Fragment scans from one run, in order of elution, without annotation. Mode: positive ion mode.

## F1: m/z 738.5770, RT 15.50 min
m/z 184.0408, 999 / 185.1317, 295 / 186.0941, 150 / 421.2830, 147 / 424.3723, 351 / 480.3372, 191 / 553.4074, 138 / 597.5135, 144 / 659.4492, 214 / 679.4143, 253.

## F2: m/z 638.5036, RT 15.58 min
m/z 184.0739, 999 / 185.0776, 299 / 186.0784, 153.

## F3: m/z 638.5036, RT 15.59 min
m/z 183.9646, 999 / 184.9856, 281 / 186.0472, 113.

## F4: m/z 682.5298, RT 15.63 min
m/z 184.0739, 999 / 185.0775, 304 / 186.0783, 135.

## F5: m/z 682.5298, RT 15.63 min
m/z 183.9955, 999 / 185.0116, 373 / 186.0151, 209 / 558.5385, 23.

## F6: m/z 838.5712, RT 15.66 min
m/z 184.0053, 171 / 258.0437, 999 / 324.1657, 205 / 544.3157, 181 / 581.4958, 964 / 603.5110, 93 / 737.4287, 172 / 802.3198, 130 / 820.6255, 185 / 834.0168, 114.

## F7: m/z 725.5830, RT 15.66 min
m/z 183.9815, 999 / 185.1558, 170 / 282.1666, 112 / 421.1712, 61 / 601.3299, 82 / 602.1436, 87 / 627.6467, 237 / 666.3306, 70 / 689.3336, 71 / 706.8274, 71.

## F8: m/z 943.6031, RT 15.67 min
m/z 417.6741, 56 / 625.5723, 519 / 626.5499, 999 / 638.8721, 119 / 665.6107, 106 / 683.4158, 82 / 816.8420, 66 / 825.5561, 141 / 886.6121, 83 / 925.7099, 253.

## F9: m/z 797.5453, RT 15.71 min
m/z 294.2200, 30 / 311.2698, 33 / 312.3231, 25 / 313.2828, 36 / 314.2483, 39 / 376.2985, 28 / 612.5024, 70 / 624.3958, 999 / 704.5806, 50 / 780.4168, 193.

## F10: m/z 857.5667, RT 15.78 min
m/z 282.9473, 999 / 575.6357, 474 / 595.4694, 65 / 597.5040, 760 / 598.4396, 42 / 615.5140, 56 / 672.5276, 71 / 743.4101, 43 / 797.7762, 63 / 848.5991, 45.

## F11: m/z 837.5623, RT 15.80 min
m/z 214.0370, 192 / 524.3720, 191 / 533.1869, 261 / 556.2382, 203 / 624.1053, 198 / 651.5997, 460 / 652.5691, 999 / 695.7330, 156 / 827.2512, 486 / 834.9974, 432.

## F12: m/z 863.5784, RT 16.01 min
m/z 235.9168, 222 / 524.2271, 182 / 599.6213, 288 / 624.5046, 226 / 628.6289, 426 / 650.4831, 725 / 748.6042, 255 / 770.6133, 185 / 836.2582, 611 / 852.7460, 999.

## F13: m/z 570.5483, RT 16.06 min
m/z 121.0420, 49 / 123.0490, 47 / 135.0208, 92 / 149.0716, 61 / 225.1540, 461 / 254.2245, 238 / 271.3112, 47 / 272.2503, 999 / 328.2779, 115 / 496.5215, 132.

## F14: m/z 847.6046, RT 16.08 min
m/z 503.0646, 428 / 561.4059, 363 / 565.6133, 373 / 582.3896, 529 / 730.9941, 273 / 735.7560, 477 / 743.5395, 379 / 746.6965, 325 / 789.6387, 477 / 841.1893, 999.

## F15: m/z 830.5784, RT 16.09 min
m/z 184.0030, 999 / 184.9919, 137 / 541.3237, 131 / 570.5933, 896 / 588.4937, 138 / 599.6838, 271 / 600.6201, 811 / 645.7524, 262 / 812.4868, 152 / 813.5084, 177.

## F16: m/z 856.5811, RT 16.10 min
m/z 183.9897, 999 / 185.0225, 206 / 186.0173, 47 / 258.0277, 307 / 525.4285, 44 / 588.3115, 29 / 599.4503, 468 / 755.5247, 124 / 838.5616, 59 / 848.5297, 46.

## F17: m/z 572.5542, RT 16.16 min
m/z 225.1393, 480 / 226.1307, 355 / 227.1667, 123 / 254.2516, 203 / 255.2120, 196 / 272.2421, 795 / 273.2387, 999 / 274.2339, 302 / 329.2952, 130 / 497.5788, 132.

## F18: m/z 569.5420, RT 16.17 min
m/z 124.8380, 77 / 163.1382, 62 / 225.1836, 311 / 254.2825, 325 / 271.2125, 310 / 272.3048, 999 / 327.2107, 133 / 328.3668, 140 / 496.7425, 114 / 557.4266, 86.

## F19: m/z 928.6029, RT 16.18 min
m/z 302.0144, 784 / 544.5135, 102 / 627.6171, 999 / 628.5884, 814 / 654.8091, 115 / 783.6089, 118 / 897.4429, 84 / 911.6478, 93 / 914.1907, 129 / 922.2402, 167.

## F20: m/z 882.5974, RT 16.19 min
m/z 258.0096, 429 / 625.5138, 999 / 626.6609, 43 / 758.6851, 31 / 780.8848, 36 / 781.6267, 235 / 824.6615, 32 / 864.6931, 39 / 865.5932, 30 / 873.9776, 122.

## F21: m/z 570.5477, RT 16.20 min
m/z 135.0512, 139 / 225.1634, 570 / 226.1795, 192 / 254.2737, 220 / 255.3149, 90 / 272.2551, 999 / 273.2574, 453 / 328.3123, 134 / 496.5065, 100 / 570.5473, 535.

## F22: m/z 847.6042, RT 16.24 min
m/z 119.9998, 52 / 120.9668, 179 / 172.9628, 59 / 222.0147, 999 / 235.0618, 58 / 339.2931, 61 / 382.7121, 60 / 428.3737, 56 / 482.5330, 103 / 648.5060, 182.

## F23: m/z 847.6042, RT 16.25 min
m/z 222.0272, 999 / 223.0473, 208 / 509.3466, 180 / 564.3191, 132 / 647.7193, 201 / 648.5167, 741 / 746.5774, 768 / 788.6080, 163 / 815.4919, 185 / 829.7483, 198.

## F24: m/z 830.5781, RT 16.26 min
m/z 184.0327, 999 / 185.0197, 235 / 570.3834, 197 / 609.4867, 94 / 745.5152, 137 / 772.6842, 228 / 800.9726, 230 / 812.6257, 391 / 818.2437, 206 / 823.0685, 123.

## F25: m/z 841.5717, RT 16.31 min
m/z 184.0448, 207 / 492.5873, 167 / 546.4727, 302 / 618.2359, 353 / 627.8066, 346 / 717.5856, 999 / 754.4873, 248 / 783.4281, 206 / 801.6282, 203 / 815.7250, 236.

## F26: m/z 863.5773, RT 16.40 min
m/z 294.0909, 688 / 559.4397, 372 / 570.5918, 580 / 625.7659, 191 / 678.5202, 999 / 690.4832, 208 / 699.2735, 328 / 803.3408, 206 / 805.4384, 445 / 852.2679, 227.

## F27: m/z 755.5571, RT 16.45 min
m/z 95.0859, 35 / 135.1177, 28 / 184.0739, 999 / 185.0774, 148 / 225.2228, 50 / 272.2967, 55 / 299.2604, 44 / 346.3346, 22 / 359.3299, 29 / 570.5482, 634.

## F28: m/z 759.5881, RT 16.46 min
m/z 184.0708, 126 / 185.0231, 153 / 266.1696, 95 / 281.0938, 94 / 556.4048, 121 / 572.5996, 376 / 574.5817, 999 / 700.4073, 222 / 721.9680, 478 / 741.4789, 357.

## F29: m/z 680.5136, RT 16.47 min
m/z 184.0740, 999 / 185.0776, 277 / 186.0784, 135.

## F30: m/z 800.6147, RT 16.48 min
m/z 184.0339, 137 / 231.0484, 309 / 570.5141, 570 / 571.5375, 999 / 617.5447, 88 / 627.6439, 129 / 741.5339, 490 / 742.5258, 74 / 782.9370, 75 / 783.6069, 80.

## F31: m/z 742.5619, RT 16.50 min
m/z 184.0493, 999 / 335.2457, 62 / 435.2767, 67 / 446.3587, 46 / 478.4429, 43 / 570.6087, 450 / 572.6960, 42 / 684.2704, 59 / 693.4592, 104 / 724.3536, 124.

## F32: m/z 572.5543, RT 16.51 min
m/z 225.1428, 550 / 226.1615, 388 / 254.2737, 215 / 255.2705, 208 / 272.2982, 875 / 273.2805, 999 / 274.2726, 158 / 329.3167, 183 / 497.5442, 159 / 572.5507, 251.

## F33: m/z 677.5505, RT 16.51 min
m/z 184.0741, 999 / 185.0777, 307 / 186.0786, 134.

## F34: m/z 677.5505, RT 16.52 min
m/z 184.0422, 999 / 185.0781, 270 / 186.0423, 93 / 659.5688, 115.

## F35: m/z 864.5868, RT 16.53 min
m/z 258.0036, 785 / 324.3458, 180 / 385.2364, 64 / 566.2654, 148 / 607.5062, 999 / 762.6550, 67 / 763.7174, 275 / 806.3419, 102 / 852.2852, 81 / 853.8882, 94.

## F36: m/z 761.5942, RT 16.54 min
m/z 184.0106, 126 / 478.4026, 78 / 496.2371, 94 / 570.7246, 240 / 575.7316, 154 / 576.5266, 999 / 620.5815, 331 / 703.5366, 107 / 744.5316, 223 / 752.7950, 82.

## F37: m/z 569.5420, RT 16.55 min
m/z 135.0444, 166 / 153.1617, 124 / 225.2355, 999 / 226.1800, 105 / 271.2705, 879 / 272.2958, 677 / 327.3887, 97 / 328.3529, 138 / 403.3620, 98 / 495.5161, 240.

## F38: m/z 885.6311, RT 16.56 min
m/z 316.0331, 711 / 341.1688, 75 / 570.5539, 999 / 571.4550, 40 / 625.5290, 197 / 627.6694, 49 / 726.5031, 82 / 825.7987, 76 / 853.4451, 85 / 868.8772, 112.

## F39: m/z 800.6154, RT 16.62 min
m/z 231.0423, 301 / 570.5448, 910 / 571.4885, 999 / 617.4743, 200 / 627.6176, 173 / 646.5856, 186 / 713.5164, 624 / 741.4818, 677 / 782.1610, 255 / 783.2819, 172.

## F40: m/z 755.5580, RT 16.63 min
m/z 95.0854, 22 / 184.0739, 999 / 185.0777, 137 / 225.2214, 33 / 272.2964, 33 / 299.2575, 32 / 359.3299, 40 / 570.5479, 433.

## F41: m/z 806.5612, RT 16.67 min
m/z 183.9792, 999 / 184.9983, 254 / 186.0139, 102.

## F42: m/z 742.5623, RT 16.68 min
m/z 184.0112, 999 / 364.3855, 60 / 502.4516, 28 / 559.4103, 31 / 570.4940, 163 / 571.6210, 56 / 601.6841, 89 / 683.5255, 442 / 724.2227, 39 / 724.9344, 56.

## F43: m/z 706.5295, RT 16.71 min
m/z 184.0742, 999 / 185.0779, 275 / 186.0787, 124.

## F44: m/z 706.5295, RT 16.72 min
m/z 183.9812, 999 / 184.9384, 334 / 185.9768, 182 / 417.1890, 33.

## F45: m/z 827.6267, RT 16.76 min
m/z 258.0234, 448 / 570.5612, 876 / 571.6116, 123 / 643.4734, 119 / 644.6840, 138 / 725.8084, 42 / 726.6302, 181 / 733.4695, 38 / 767.4384, 694 / 768.5228, 999.

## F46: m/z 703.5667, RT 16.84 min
m/z 184.0324, 999 / 185.0279, 324 / 186.0114, 127 / 685.6071, 162.

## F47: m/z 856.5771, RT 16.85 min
m/z 183.9649, 999 / 184.9840, 334 / 185.9512, 104 / 265.9530, 138 / 476.3384, 27 / 528.4332, 26 / 591.5109, 45 / 758.6359, 30 / 762.6566, 26.

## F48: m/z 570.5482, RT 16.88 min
m/z 121.0799, 54 / 135.0352, 99 / 149.0586, 67 / 207.1686, 56 / 225.1829, 487 / 254.2565, 269 / 272.2749, 999 / 328.3501, 152 / 371.1951, 78 / 496.5435, 90.

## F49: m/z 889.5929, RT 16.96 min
m/z 371.1837, 288 / 502.9453, 306 / 579.7321, 439 / 581.2170, 294 / 629.4972, 583 / 704.6363, 643 / 742.4949, 469 / 753.7009, 999 / 831.5884, 405 / 853.6231, 374.

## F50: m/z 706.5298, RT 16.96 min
m/z 184.0740, 999 / 185.0777, 274 / 186.0784, 114.

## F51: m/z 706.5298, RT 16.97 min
m/z 183.9945, 999 / 184.9954, 368 / 185.9842, 144 / 322.1516, 71 / 385.2291, 57.

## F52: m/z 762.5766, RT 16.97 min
m/z 184.0739, 999 / 267.9073, 54 / 309.8462, 49 / 337.2734, 81 / 369.1059, 71 / 441.5370, 51 / 491.1795, 52 / 555.6657, 55 / 621.4860, 195 / 745.3915, 61.

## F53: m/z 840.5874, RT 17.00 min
m/z 257.9602, 751 / 324.2817, 202 / 361.2891, 150 / 476.3405, 171 / 583.4741, 999 / 658.7416, 127 / 739.6366, 268 / 782.4249, 136 / 808.3126, 238 / 824.0624, 138.

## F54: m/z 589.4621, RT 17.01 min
m/z 247.2721, 117 / 251.1375, 110 / 265.1694, 109 / 313.2303, 166 / 325.2756, 155 / 339.2617, 209 / 515.4207, 81 / 531.3809, 999 / 571.4330, 109 / 572.3782, 325.

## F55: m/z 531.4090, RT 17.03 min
m/z 111.0540, 77 / 122.9284, 27 / 125.0857, 23 / 167.0852, 46 / 185.2054, 33 / 273.1404, 378 / 291.1096, 321 / 345.2120, 999 / 513.3280, 357.

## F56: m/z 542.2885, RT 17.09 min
m/z 256.0881, 51 / 259.0142, 39 / 269.1954, 536 / 283.3161, 21 / 287.3025, 382 / 441.2174, 999 / 455.3615, 57 / 507.5284, 41 / 524.4983, 72 / 525.4410, 81.

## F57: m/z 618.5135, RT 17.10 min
m/z 255.1778, 57 / 279.2766, 72 / 293.1887, 70 / 321.3078, 48 / 345.0629, 49 / 486.4287, 47 / 531.4332, 999 / 555.5157, 146 / 600.5428, 271 / 601.3981, 319.

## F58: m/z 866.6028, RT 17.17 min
m/z 258.0189, 999 / 307.2646, 135 / 324.3635, 119 / 600.5183, 100 / 609.5922, 906 / 610.5606, 106 / 681.4060, 120 / 765.5958, 193 / 800.8988, 101 / 808.6046, 92.

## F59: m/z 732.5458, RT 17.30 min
m/z 184.0055, 999 / 185.0194, 278 / 186.0016, 128.

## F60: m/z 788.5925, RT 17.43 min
m/z 184.0691, 117 / 524.4163, 21 / 603.5179, 420 / 647.5201, 999 / 730.6578, 37 / 770.6903, 20.

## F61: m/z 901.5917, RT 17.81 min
m/z 298.9835, 999 / 319.2065, 782 / 455.1851, 507 / 459.3606, 435 / 543.3007, 899 / 547.3985, 367 / 621.3546, 544 / 635.3787, 407 / 659.6747, 729 / 757.4219, 797.

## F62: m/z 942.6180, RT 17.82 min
m/z 309.3291, 28 / 315.1922, 44 / 315.9875, 999 / 332.1319, 24 / 341.2914, 109 / 627.5914, 925 / 628.5546, 246 / 783.5972, 168 / 884.6173, 27 / 925.7029, 28.

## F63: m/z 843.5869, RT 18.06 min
m/z 292.3304, 350 / 560.2804, 435 / 603.5493, 642 / 639.0943, 999 / 644.4401, 685 / 658.7278, 663 / 702.0035, 885 / 727.8182, 614 / 783.2974, 509 / 797.7384, 437.

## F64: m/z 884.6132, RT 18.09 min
m/z 183.9594, 33 / 258.0296, 386 / 269.1234, 22 / 598.5917, 22 / 605.7432, 40 / 627.4841, 999 / 628.6088, 172 / 783.5548, 246 / 852.4921, 46 / 875.5925, 63.

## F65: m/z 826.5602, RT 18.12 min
m/z 191.9847, 37 / 269.2769, 27 / 341.3679, 43 / 343.3103, 57 / 627.5430, 999 / 641.5664, 281 / 653.6582, 30 / 739.5406, 179 / 755.5663, 197 / 768.6306, 51.

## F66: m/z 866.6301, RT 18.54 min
m/z 478.4338, 158 / 479.2634, 215 / 550.3790, 175 / 627.5814, 226 / 681.5949, 999 / 683.5375, 107 / 807.7039, 215 / 828.8902, 316 / 836.4088, 147 / 848.5043, 135.

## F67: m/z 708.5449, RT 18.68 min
m/z 184.0739, 999 / 185.0775, 276 / 186.0783, 126.

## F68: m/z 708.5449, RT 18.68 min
m/z 184.0678, 999 / 185.0738, 304 / 186.0341, 128.

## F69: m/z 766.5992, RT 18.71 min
m/z 183.9476, 608 / 623.5156, 93 / 624.5215, 131 / 625.4631, 999 / 661.6659, 42 / 662.3363, 112 / 688.4583, 31 / 707.3296, 97 / 708.4934, 77 / 728.6079, 47.

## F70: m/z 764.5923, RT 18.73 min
m/z 184.0215, 152 / 623.5234, 999 / 706.5281, 187.

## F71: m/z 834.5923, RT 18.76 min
m/z 184.0199, 999 / 184.9965, 250 / 186.1025, 103.

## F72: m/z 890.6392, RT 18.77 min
m/z 270.1409, 78 / 473.3444, 92 / 528.4186, 59 / 627.7482, 71 / 630.5461, 75 / 634.3350, 67 / 705.8002, 350 / 706.8423, 292 / 707.6452, 999 / 832.4554, 322.

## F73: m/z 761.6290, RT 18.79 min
m/z 184.0731, 999 / 503.3454, 624 / 523.2900, 310 / 576.7206, 244 / 609.0112, 410 / 610.1029, 559 / 700.2646, 312 / 732.6180, 395 / 743.7435, 273 / 752.6494, 262.

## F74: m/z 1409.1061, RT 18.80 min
m/z 685.5203, 29 / 703.5012, 586 / 704.5148, 66 / 705.6709, 83 / 706.5023, 701 / 717.7722, 25 / 720.4852, 76 / 886.5272, 32 / 887.6609, 49 / 889.4200, 999.

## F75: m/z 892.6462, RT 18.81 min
m/z 707.6373, 637 / 723.8527, 172 / 831.3926, 384 / 833.0557, 264 / 834.6880, 246 / 848.4859, 208 / 875.6611, 999 / 879.6364, 741 / 883.9394, 179 / 887.7966, 760.

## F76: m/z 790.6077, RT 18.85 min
m/z 183.9303, 583 / 262.2099, 47 / 506.2333, 22 / 524.2940, 54 / 605.5187, 66 / 610.5675, 81 / 628.6378, 31 / 649.4579, 999 / 732.5169, 102.

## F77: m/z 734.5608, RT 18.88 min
m/z 184.0169, 999 / 185.0206, 268 / 186.0282, 101.

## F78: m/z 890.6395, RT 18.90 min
m/z 255.1361, 139 / 341.2546, 205 / 583.6021, 119 / 611.5092, 166 / 629.5958, 226 / 630.5675, 362 / 754.5986, 645 / 760.6192, 77 / 832.4608, 999 / 872.4948, 145.

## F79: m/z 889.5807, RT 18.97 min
m/z 271.2672, 62 / 341.3065, 217 / 627.7491, 94 / 629.6207, 999 / 747.2708, 108 / 790.5770, 137 / 830.6292, 73 / 870.3777, 59 / 871.0040, 106 / 871.9001, 208.

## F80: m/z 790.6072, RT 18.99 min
m/z 184.0113, 999 / 506.5535, 36 / 524.3904, 105 / 605.5969, 31 / 649.4809, 319 / 732.6199, 367.

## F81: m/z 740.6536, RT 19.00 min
m/z 184.0332, 999 / 185.0087, 277 / 186.0135, 120 / 599.4762, 31 / 710.5374, 53 / 711.2283, 23 / 721.6745, 22 / 722.6625, 205.

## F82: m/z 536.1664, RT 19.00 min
m/z 149.0454, 445 / 167.0561, 172 / 221.0853, 90 / 223.0645, 106 / 239.0959, 77 / 281.0521, 479 / 299.0628, 999 / 344.9776, 188 / 359.0298, 171 / 415.0382, 493.

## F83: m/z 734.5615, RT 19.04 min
m/z 184.0059, 999 / 185.0104, 265 / 185.9977, 117.

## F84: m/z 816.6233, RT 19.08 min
m/z 184.1118, 274 / 262.0018, 61 / 506.4030, 56 / 629.6254, 59 / 630.5920, 156 / 631.5962, 885 / 675.5966, 542 / 718.5226, 50 / 757.6924, 130 / 758.5476, 999.

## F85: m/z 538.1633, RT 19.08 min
m/z 149.0454, 769 / 151.0421, 202 / 167.0563, 253 / 281.0523, 355 / 283.0498, 483 / 299.0627, 853 / 300.0634, 391 / 301.0604, 999 / 346.9751, 251 / 417.0365, 685.

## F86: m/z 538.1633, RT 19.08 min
m/z 281.0243, 113 / 282.0807, 54 / 283.0288, 151 / 504.2121, 48 / 505.1325, 417 / 521.0696, 999 / 521.7238, 29.

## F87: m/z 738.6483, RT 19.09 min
m/z 183.9918, 999 / 184.9848, 144 / 721.6341, 162.

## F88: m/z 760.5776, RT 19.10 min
m/z 184.0739, 999 / 185.0776, 240 / 186.0783, 91 / 577.5645, 132 / 701.5568, 82.

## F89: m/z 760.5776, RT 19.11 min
m/z 183.9856, 999 / 184.9639, 235 / 185.9667, 83 / 577.4438, 33 / 700.8712, 61 / 701.5313, 933.

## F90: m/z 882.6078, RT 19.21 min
m/z 183.9196, 168 / 308.2022, 513 / 478.4246, 459 / 479.3557, 578 / 611.8214, 190 / 626.3448, 249 / 799.1075, 359 / 804.6654, 300 / 822.5903, 999 / 823.7151, 324.

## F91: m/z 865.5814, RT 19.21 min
m/z 527.5095, 658 / 552.6382, 197 / 583.3181, 228 / 680.6396, 760 / 716.6261, 213 / 733.7616, 544 / 734.6454, 999 / 805.5681, 546 / 847.6593, 301 / 849.1298, 187.

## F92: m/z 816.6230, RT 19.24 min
m/z 184.0504, 360 / 476.2156, 55 / 629.5341, 112 / 630.7410, 138 / 631.5458, 844 / 675.6124, 999 / 756.6725, 113 / 757.4742, 150 / 758.4749, 902 / 782.5791, 85.

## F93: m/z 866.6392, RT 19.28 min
m/z 184.0977, 279 / 520.3292, 156 / 576.4317, 243 / 583.3376, 186 / 628.5930, 207 / 646.0894, 112 / 682.5617, 999 / 726.5743, 467 / 736.5465, 138 / 809.5266, 513.

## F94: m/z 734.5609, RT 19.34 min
m/z 184.0297, 999 / 185.0490, 268 / 186.0416, 111.

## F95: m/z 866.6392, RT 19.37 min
m/z 237.9508, 52 / 582.3877, 64 / 627.7748, 39 / 681.7202, 999 / 725.7311, 127 / 727.1882, 63 / 733.5342, 47 / 735.6513, 60 / 808.7766, 384 / 848.7186, 69.

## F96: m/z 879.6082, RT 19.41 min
m/z 341.4172, 444 / 599.4987, 542 / 605.6454, 706 / 658.7541, 517 / 693.8651, 548 / 714.0324, 999 / 782.2368, 584 / 792.5191, 483 / 821.3054, 577 / 861.3657, 440.

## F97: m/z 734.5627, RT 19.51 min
m/z 184.0013, 999 / 184.9976, 239 / 185.9982, 106.

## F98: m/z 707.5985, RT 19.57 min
m/z 184.0739, 999 / 185.0775, 256 / 186.0783, 114.

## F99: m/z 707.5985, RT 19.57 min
m/z 184.0180, 999 / 185.0071, 324 / 186.0050, 144 / 689.5883, 82.

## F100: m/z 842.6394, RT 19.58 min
m/z 184.0488, 999 / 519.5750, 51 / 526.3004, 43 / 657.6850, 123 / 659.5275, 196 / 681.7578, 77 / 700.8799, 77 / 701.6277, 360 / 783.5128, 896 / 784.5662, 109.

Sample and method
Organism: Homo sapiens
Mass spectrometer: LTQ Orbitrap Velos
Sample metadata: material: cells; treatment: SARS-CoV-2 infection (USA-WA1/2020); strain: HEK293T-ACE2
Title: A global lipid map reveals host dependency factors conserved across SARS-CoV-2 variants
